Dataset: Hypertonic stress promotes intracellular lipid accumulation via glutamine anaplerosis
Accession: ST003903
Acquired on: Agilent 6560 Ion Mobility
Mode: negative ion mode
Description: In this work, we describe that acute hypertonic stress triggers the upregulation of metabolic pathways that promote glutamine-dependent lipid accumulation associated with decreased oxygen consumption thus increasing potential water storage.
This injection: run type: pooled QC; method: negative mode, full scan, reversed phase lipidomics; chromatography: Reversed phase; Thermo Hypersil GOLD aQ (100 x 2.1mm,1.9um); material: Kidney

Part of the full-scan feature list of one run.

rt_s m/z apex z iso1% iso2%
670 741.4335 1.2e4 - - -
670 901.5360 1.2e4 - - -
670 169.0869 1.2e4 - - -
670 655.3478 1.2e4 - - -
670 733.6248 1.2e4 - - -
670 637.3342 1.2e4 - - -
670 359.1701 1.2e4 - - -
670 559.2648 1.2e4 - - -
670 425.3266 1.1e4 - - -
670 695.3689 1.1e4 - - -
670 589.3563 1.1e4 - - -
670 609.3291 1.1e4 - - -
670 739.6400 1.1e4 - - -
670 835.6822 1.1e4 - - -
670 699.3752 1.1e4 - - -
670 329.1604 1.1e4 - - -
670 653.3337 1.1e4 - - -
670 201.0769 1.1e4 - - -
670 628.3181 1.1e4 - - -
670 529.2509 1.1e4 - - -
670 459.2549 1.1e4 - - -
670 667.5866 1.1e4 - - -
670 439.3775 1.1e4 - - -
670 701.3691 1.1e4 - - -
670 717.3768 1.1e4 - - -
670 629.3212 1.1e4 - - -
670 837.6761 1.1e4 - - -
670 909.7151 1.1e4 - - -
670 863.6918 1.1e4 - - -
670 729.3848 1.1e4 - - -
670 525.2769 1.1e4 - - -
670 893.7103 1.1e4 - - -
670 317.1599 1.0e4 - - -
670 571.2890 1.0e4 - - -
670 610.3005 1.0e4 - - -
670 447.2584 9.7e3 - - -
670 869.6904 9.7e3 - - -
670 489.2304 9.7e3 - - -
670 761.6205 9.6e3 - - -
670 417.2123 9.4e3 - - -
